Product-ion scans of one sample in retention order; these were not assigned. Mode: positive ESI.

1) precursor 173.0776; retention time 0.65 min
84.9594[43];127.0728[12];131.0947[14];142.9673[16];149.9529[4]
150.0139[26];150.0633[18];152.0939[6];157.9722[8];173.0773[100]

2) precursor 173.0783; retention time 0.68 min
84.9609[19];90.9060[6];92.9669[12];143.9750[6];148.9769[12]
150.0169[9];153.9534[5];154.9733[9];157.0025[8];167.9495[6]
173.0801[100]

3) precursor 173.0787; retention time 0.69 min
83.0884[5];84.9607[21];102.9725[7];126.0864[8];132.0980[5]
143.9999[12];146.0583[8];148.9776[12];150.0135[21];153.9550[5]
155.9796[6];159.0977[8];160.0585[8];166.0627[10];173.0791[100]

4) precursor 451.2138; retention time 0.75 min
98.9774[4];115.0727[4];123.1167[3];137.0289[4];166.9551[3]
186.9316[5];187.0246[5];188.0135[4];219.0980[3];231.1300[5]
239.1455[3];257.0343[3];308.9893[4];333.0184[4];336.1349[4]
337.1992[5];339.2138[3];361.2135[6];361.8848[4];393.2103[32]
394.2140[8];395.1617[3];405.1657[4];407.8407[3];409.3443[4]
449.2044[3];449.2468[3];451.2173[100]

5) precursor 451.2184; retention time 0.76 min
84.9645[6];87.0417[4];105.0416[3];109.0636[3];153.0519[3]
165.0059[5];167.0396[3];194.9583[3];221.0222[3];247.1709[3]
248.0490[3];292.8587[3];309.0753[4];309.8425[3];345.2475[4]
360.2724[4];377.0998[4];381.8562[4];391.1980[9];393.2072[22]
394.2072[3];410.7102[3];410.7944[3];413.2086[3];427.3502[3]
432.2172[3];449.2408[3];451.2171[100]

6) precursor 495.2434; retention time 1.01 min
109.0645[4];116.9632[3];121.0301[3];149.9842[3];151.9962[4]
207.0998[3];235.1524[3];247.0867[3];252.0199[3];255.9293[3]
292.0216[3];305.1262[3];310.9190[3];312.1251[3];323.0468[3]
336.1660[3];339.2081[5];352.1718[3];385.0887[3];388.1244[3]
417.8043[3];437.2257[5];437.2537[6];438.2333[3];452.1877[3]
453.0858[4];462.2018[4];495.2408[100]

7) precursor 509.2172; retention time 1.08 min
121.9955[5];140.0875[5];149.1295[3];174.0955[5];177.1149[3]
178.0201[4];185.0731[3];196.2370[4];213.1165[4];228.9743[3]
244.9350[5];247.0577[4];247.2412[4];264.0490[4];266.1049[4]
324.9194[3];341.8536[4];349.1854[3];355.1864[5];363.1021[4]
365.1788[4];393.1985[7];405.9309[4];416.0880[4];451.2148[28]
451.4814[3];452.2328[7];509.2191[100]

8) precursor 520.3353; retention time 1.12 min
89.0619[70];90.0624[11];133.0853[99];137.1310[13];174.9648[11]
175.0989[13];177.1088[19];199.0670[12];221.9434[14];279.0773[13]
283.1792[13];294.0642[13];308.8439[12];341.0885[11];346.1793[11]
416.2651[14];418.5099[12];472.7986[13];492.0747[13];492.9202[11]
494.7584[11];498.4980[13];503.3080[100];504.0620[10];504.3030[25]
517.1707[14];517.9958[11];520.3369[22]

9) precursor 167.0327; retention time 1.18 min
79.0531[13];84.9104[12];84.9593[100];85.0807[5];93.0392[11]
105.0425[11];119.9515[11];123.0731[9];125.9864[18];131.0696[10]
139.9840[9];142.9895[16];143.9967[18];167.0355[9]

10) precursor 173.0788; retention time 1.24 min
84.9590[7];104.0093[7];108.9128[6];128.1185[5];130.9642[5]
132.0052[7];148.9690[18];149.9402[5];150.0182[14];162.0112[7]
162.0482[7];167.9530[5];173.0796[100]

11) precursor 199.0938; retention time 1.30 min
105.0098[11];114.9693[12];117.9349[8];125.1225[10];125.9625[12]
128.9515[10];146.9604[9];151.9604[11];158.9594[16];174.9419[4]
174.9840[8];176.0102[6];177.9626[12];190.9678[16];192.9940[15]
199.0924[100]

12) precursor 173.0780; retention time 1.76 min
84.9603[8];90.9455[7];95.0870[5];113.0961[10];131.9289[6]
149.0346[10];149.9369[14];150.0159[6];150.0810[10];150.9418[8]
151.9605[8];156.0771[6];173.0782[100]

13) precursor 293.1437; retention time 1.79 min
80.0501[9];105.0452[4];120.0570[5];150.0522[12];163.0312[6]
168.9268[8];179.0198[8];181.0408[14];194.9591[10];204.1886[7]
207.0409[4];208.0883[7];218.1007[8];239.1324[8];248.1293[6]
251.0718[16];262.1188[10];269.3366[9];293.1414[100]

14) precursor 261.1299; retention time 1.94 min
130.9959[10];131.1632[5];175.9658[9];176.0246[13];199.1623[15]
216.9954[15];217.8826[11];232.0410[14];243.2370[11];248.1518[13]
256.9510[9];261.1317[100]

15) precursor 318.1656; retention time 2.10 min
89.0604[11];116.9723[8];119.0852[13];123.0773[10];189.0696[15]
199.0065[20];215.0260[9];219.0823[14];219.1658[5];229.8783[12]
241.1765[15];267.8994[9];271.8474[14];288.1497[16];315.0858[23]
316.0395[20];316.1255[6];316.3429[8];318.1673[100]

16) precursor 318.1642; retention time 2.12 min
102.0662[9];119.0747[4];132.0823[7];133.0835[8];140.1019[6]
142.0583[5];160.0943[5];167.0363[7];174.9007[5];175.0984[8]
210.9241[5];253.0176[5];260.8531[4];290.1482[12];295.0628[7]
300.9299[4];316.1605[8];318.1668[100]

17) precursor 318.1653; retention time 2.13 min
87.0471[4];89.0604[4];127.0490[4];133.0845[5];145.0168[4]
148.0474[4];166.0048[5];178.1166[6];189.9289[5];229.0723[3]
235.7702[5];239.0725[5];239.1555[3];244.2317[6];245.2058[4]
264.9201[6];268.1130[4];282.0315[4];301.1682[6];303.0189[3]
316.1591[18];316.2374[3];316.2863[4];316.6593[7];318.1664[100]

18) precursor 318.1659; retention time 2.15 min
90.0661[5];126.0411[5];147.0492[7];163.0290[6];175.0465[3]
177.1099[4];178.0762[5];183.0969[4];221.1261[6];223.0372[3]
227.1979[3];241.0438[2];263.9094[3];268.1054[3];287.9336[3]
298.0164[4];316.1599[10];318.1652[100]

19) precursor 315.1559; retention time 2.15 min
89.0583[29];102.9720[7];107.0718[9];109.1007[10];124.9936[10]
144.0773[10];181.0370[8];183.0722[11];189.0133[10];189.0434[6]
196.0906[7];198.1145[8];201.0626[8];210.0692[9];227.1074[9]
240.1079[9];241.0650[7];245.9623[15];250.1211[8];251.0791[31]
274.2003[11];277.0911[30];279.8468[9];285.1227[11];294.8016[6]
311.9131[7];313.1648[16];315.1606[100]

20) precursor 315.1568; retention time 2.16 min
90.0613[6];105.0432[6];139.0547[9];143.0004[12];161.0664[29]
163.0276[19];174.9725[10];181.0408[6];183.1070[7];188.1098[11]
189.0440[12];195.0966[11];207.0159[8];207.0525[11];223.0635[7]
229.0942[12];233.0659[9];240.1149[9];251.0844[8];251.1463[5]
268.0994[9];277.0925[7];290.9181[8];291.8925[8];303.1109[7]
313.1223[14];313.2500[8];315.1579[100]

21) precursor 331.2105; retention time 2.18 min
83.0477[9];89.0549[8];115.0058[13];138.0924[6];138.1308[7]
144.0789[11];151.9385[10];153.9549[10];154.9987[7];177.9807[7]
183.0643[13];189.1327[12];212.0789[7];213.1320[17];233.0726[13]
237.0528[9];243.1010[5];249.0405[10];252.2522[8];275.1141[11]
283.9075[7];293.8994[11];329.1393[11];331.2111[100]

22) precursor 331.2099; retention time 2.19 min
89.0586[12];95.0537[6];103.0395[11];119.0005[4];178.9978[4]
185.1525[4];189.1054[9];191.1200[4];197.1462[3];199.0942[4]
201.0203[4];203.0801[9];208.9708[4];227.1094[6];228.0452[6]
232.1105[5];239.1461[7];243.9393[5];283.0553[4];283.9073[3]
288.8892[9];288.9229[4];291.1234[5];296.0789[6];312.0843[4]
329.1412[4];329.1937[7];331.2084[100]

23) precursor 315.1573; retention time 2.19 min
80.0561[33];89.0620[100];97.0272[20];100.9911[20];103.0405[29]
121.0632[30];131.0013[24];133.0987[16];143.1118[25];158.9281[31]
161.0635[26];169.9052[17];174.9891[31];177.1094[31];181.1020[21]
188.9509[25];207.0509[44];211.0984[30];251.0787[30];263.0599[27]
277.0902[57];279.0667[30];290.0752[17];293.1454[21];303.0607[23]
311.9025[24];313.0985[26];313.1596[30]

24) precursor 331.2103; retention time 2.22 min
85.0658[10];89.0594[39];107.0710[9];116.9633[13];121.0102[9]
133.0864[21];146.0414[12];147.0638[7];149.1302[8];157.1002[13]
163.1022[11];165.0618[7];173.0989[10];177.1067[5];188.1037[9]
206.0801[11];209.1931[9];235.0479[16];249.0469[10];252.0850[7]
265.9016[6];269.1213[18];288.1598[7];297.0121[5];329.1219[6]
329.1574[8];329.1945[8];331.2083[100]

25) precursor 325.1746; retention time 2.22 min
97.1001[11];126.9503[11];127.0910[4];133.0854[16];136.0773[41]
144.9117[13];164.0702[100];165.0681[10];167.1448[9];170.0776[9]
173.9932[11];182.0805[73];183.0870[14];195.0201[8];204.9422[8]
205.0822[15];231.0331[8];238.9264[11];265.1296[11];282.0005[11]
295.1361[10];307.8070[10];323.2004[8];323.2281[11]

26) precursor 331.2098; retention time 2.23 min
88.0726[5];105.0323[6];133.0892[8];140.0017[10];144.0760[5]
170.0677[6];185.0841[5];190.9996[10];191.1792[4];191.9715[8]
196.9887[4];207.0068[4];210.1243[8];221.0680[9];221.1388[5]
222.1398[6];255.1569[6];260.9285[7];270.1252[4];286.1505[5]
288.9282[5];308.8832[5];331.2087[100]

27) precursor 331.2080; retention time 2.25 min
87.0458[10];89.0588[29];90.0624[16];103.0403[10];111.1164[8]
123.0504[9];131.0910[9];133.0882[21];149.0394[10];149.0951[6]
165.1074[9];166.0899[14];177.1160[5];188.0806[5];195.0066[8]
197.1120[8];206.0860[4];220.1280[7];231.7617[5];245.1124[6]
251.0938[7];283.1758[7];287.1247[8];295.1048[5];306.0358[9]
329.1702[8];329.2310[5];331.2088[100]

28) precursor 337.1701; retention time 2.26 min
89.0591[23];102.0657[15];111.0724[15];124.0824[13];133.0999[11]
137.0134[17];149.1302[12];151.1129[14];153.0673[17];161.0667[13]
163.0277[36];166.0840[17];172.1319[13];177.1124[31];196.0574[14]
207.0557[16];218.0905[12];231.1045[19];233.0673[23];247.1768[11]
249.1236[13];251.0813[39];277.0871[23];278.0544[12];303.1390[14]
326.0945[12];334.1519[13];337.1713[100]

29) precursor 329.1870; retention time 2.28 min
89.0597[100];116.0569[6];123.0432[4];124.9932[5];126.0897[6]
133.0864[42];134.0853[11];139.0902[7];143.0835[7];144.0777[5]
149.0405[5];166.0920[17];177.1125[26];178.1215[4];182.9881[7]
210.1490[8];221.1428[7];222.1367[5];235.0222[6];239.1445[9]
243.1351[5];255.0797[9];261.1114[5];283.1849[18];284.0805[5]
307.1641[6];327.1505[6];327.1995[9]

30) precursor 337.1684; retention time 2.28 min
89.0587[65];93.0696[7];107.0688[8];130.0844[7];133.0851[64]
143.1169[8];144.0793[45];145.0155[12];146.0953[10];165.9668[7]
166.0946[10];169.8628[7];174.0717[7];177.1098[28];183.0824[10]
188.1106[7];189.0180[11];189.0447[14];207.0533[15];233.0750[9]
249.1186[7];251.0839[21];255.0707[15];277.0999[14];279.1105[8]
283.1721[7];315.1540[7];337.1693[100]

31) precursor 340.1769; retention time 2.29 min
87.0225[1];89.0605[6];91.0752[2];96.0826[2];107.0465[2]
107.0709[3];112.0649[1];124.9898[2];131.0659[1];133.0837[5]
136.0726[2];156.0753[2];177.1114[3];178.0966[2];207.1057[2]
209.0575[1];216.0838[2];219.1378[2];256.0445[1];281.0710[2]
300.0532[2];310.0992[2];311.1895[2];331.1694[1];331.2046[2]
332.2212[2];338.1817[2];340.1770[100]

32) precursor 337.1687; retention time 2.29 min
81.0715[7];89.0590[38];102.0654[6];111.0411[5];122.0645[8]
131.0708[14];133.0854[17];144.0757[9];145.0178[7];149.0684[6]
155.0998[6];161.0593[5];163.0287[6];166.0878[7];175.0989[9]
183.9674[6];188.1084[9];189.1047[6];201.0910[6];205.0909[6]
233.0674[6];290.0955[5];295.1167[5];304.1139[6];306.1529[6]
318.1874[6];331.2208[5];337.1718[100]

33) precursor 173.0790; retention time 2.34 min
84.9658[18];88.0129[9];91.0560[12];104.0095[12];108.0729[15]
122.0211[12];128.9851[14];131.9978[10];133.9678[11];145.0773[12]
148.9790[45];149.9446[10];150.0129[36];155.1027[13];155.1380[15]
167.9530[10];173.0767[100]

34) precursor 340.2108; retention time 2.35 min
80.0559[22];87.0425[6];89.0596[100];102.0678[38];107.0701[4]
124.0798[14];125.0937[4];133.0849[37];155.1050[10];177.1127[18]
196.1368[5];199.1376[5];280.0908[4];327.2025[5]

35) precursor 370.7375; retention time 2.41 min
80.0378[10];80.0532[6];87.0459[6];89.0594[100];90.0641[7]
102.0686[14];103.0366[11];103.0707[6];119.0884[7];125.0244[7]
129.0652[6];133.0831[23];142.0903[6];144.0722[8];146.0944[7]
151.0935[6];155.0954[7];166.0891[7];175.1465[8];177.1122[21]
199.0681[8];215.1770[6];221.1330[12];324.0487[7];332.1890[6]
363.1787[6];369.1613[7];369.1937[7]

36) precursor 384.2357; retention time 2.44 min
80.0551[30];87.0450[12];89.0595[100];102.0670[31];111.0742[13]
124.0815[17];131.0737[4];133.0866[88];134.0872[5];144.0795[6]
146.0950[18];155.1004[18];166.0909[7];177.1123[25];199.1287[5]
221.1380[6];349.1847[4];381.7079[7]

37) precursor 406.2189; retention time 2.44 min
80.0554[3];89.0599[19];90.0658[1];102.0743[1];122.0676[1]
124.0800[1];133.0854[14];142.0907[1];144.0778[2];166.0904[3]
171.0633[1];177.1108[7];188.1015[5];190.9973[1];197.8897[1]
216.0880[1];222.1374[1];255.0444[1];283.1718[2];311.1720[1]
329.6790[1];386.1268[1];395.7388[1];403.7119[4];404.1441[1]
404.2137[3];404.2986[1];406.2188[100]

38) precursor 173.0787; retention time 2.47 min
90.9491[15];99.0021[5];131.9772[10];145.0645[13];146.1547[12]
150.0168[44];155.9724[14];167.9512[8];173.0785[100]

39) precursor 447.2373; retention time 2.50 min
80.0540[7];87.0451[13];89.0602[100];102.0668[7];103.0383[9]
107.0739[7];117.0891[8];120.0769[7];124.0798[6];129.0621[5]
131.0781[5];133.0873[74];135.1026[6];144.0739[10];146.0941[10]
166.0887[17];177.1117[37];186.1211[13];188.1011[19];200.0354[6]
221.1421[22];227.1138[6];232.1273[10];283.1743[14];305.1591[6]
393.1651[6];437.2372[7];447.2345[53]

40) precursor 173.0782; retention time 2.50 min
90.9028[8];122.0205[11];126.9974[11];127.0721[9];131.9314[5]
132.0046[14];137.0590[14];144.0460[9];146.1541[9];148.9785[18]
149.0087[8];150.0126[8];155.9746[5];173.0767[100]

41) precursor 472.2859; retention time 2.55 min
80.0546[21];87.0448[22];89.0604[100];102.0677[32];124.0817[18]
133.0854[97];134.0899[14];144.0778[6];146.0935[10];155.1028[18]
164.1021[6];168.1085[13];177.1111[40];178.1127[4];188.0979[6]
188.1161[4];199.0871[4];221.1356[10];331.1775[4];393.2180[4]
400.6750[4];469.7450[5]

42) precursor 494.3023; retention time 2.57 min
87.0451[6];89.0598[100];102.0672[16];107.0685[8];124.0800[5]
133.0871[84];134.0889[6];144.0816[5];146.0930[11];155.0991[20]
163.0309[5];166.0355[4];166.0937[7];175.0891[5];177.1107[27]
178.1144[6];199.1251[6];221.1444[5];237.0763[7];265.1629[6]
399.2078[4];491.2742[5];492.2559[6]

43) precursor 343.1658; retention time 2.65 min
85.0322[3];95.0847[4];111.1260[5];117.0675[5];119.0134[4]
137.0275[6];137.0662[4];139.0968[4];144.0819[6];149.0651[4]
151.0041[5];165.0886[4];173.0964[10];173.1319[4];177.0890[3]
177.1312[4];185.0637[3];223.1469[4];251.0810[3];266.2489[3]
281.1366[3];287.1653[3];297.1335[6];324.2299[4];341.1148[4]
341.1602[12];341.2685[4];343.1671[100]

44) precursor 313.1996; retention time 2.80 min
93.0685[29];95.0491[17];99.0464[12];116.9907[14];121.0606[13]
125.0326[6];132.0895[5];144.0584[14];147.0459[11];151.1092[21]
156.0078[11];157.0849[13];164.0771[10];169.0666[7];173.1132[12]
177.1292[24];187.0108[16];208.0753[11];219.0254[14];227.1029[14]
241.8876[9];250.7941[7];272.1299[14];284.1542[14];285.0674[10]
301.1508[9];311.2205[9];313.1980[100]

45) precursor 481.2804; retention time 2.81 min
89.0578[18];123.1194[18];133.0837[50];137.0652[13];144.0764[12]
160.0860[12];165.0939[14];183.1350[14];215.1299[12];219.1373[14]
220.1339[14];221.1290[23];235.1403[14];255.1385[17];255.1750[13]
261.1644[12];294.1873[13];301.1632[13];315.2347[13];327.1696[12]
341.2083[13];363.1821[17];367.1915[12];409.2468[14];421.2636[16]
463.2654[50];479.2271[14];481.2738[100]

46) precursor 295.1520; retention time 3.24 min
83.0114[100];83.0849[33];91.0550[62];133.0648[54];142.0782[65]
147.1111[54];153.1283[48];159.1166[67];185.0939[60];189.1108[37]
205.1413[69];227.9624[40];235.1299[83];237.1122[44];248.1477[60]
255.2652[58];271.0970[65];277.2000[62];293.0894[42];293.1643[50]

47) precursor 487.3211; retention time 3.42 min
81.0681[4];89.0617[6];91.0551[5];119.0844[3];145.0979[6]
159.1150[4];161.1305[15];175.1033[3];187.1483[6];199.1479[4]
203.1806[5];215.1422[4];227.1395[3];245.1514[6];247.1680[10]
247.2075[4];271.2032[15];272.2090[4];381.2762[5];410.2982[4]
428.3145[17];429.3314[6];430.3318[9];445.2774[7];451.3244[4]
470.3195[6];470.3670[4];487.3244[100]

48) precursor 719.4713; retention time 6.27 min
659.4895[3];717.4761[77];719.4693[100]

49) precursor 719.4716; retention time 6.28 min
184.0701[2];311.2974[3];717.4771[54];717.5577[3];719.4704[100]

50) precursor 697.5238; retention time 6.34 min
133.0846[7];311.2947[100];312.2989[21];637.4903[13]

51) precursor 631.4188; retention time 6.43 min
87.0438[2];125.1349[2];128.0648[1];154.0881[2];200.0893[1]
207.0047[1];363.1642[2];568.4306[4];629.4242[30];631.4177[100]

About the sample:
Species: Homo sapiens
Instrument: maXis
Extract: 90% ethanol
Material: feces (swab extract)
Method: RP C18 LC-MS/MS positive, maXis qTOF
Study: AMG 500 antibiotics 09222016
Repository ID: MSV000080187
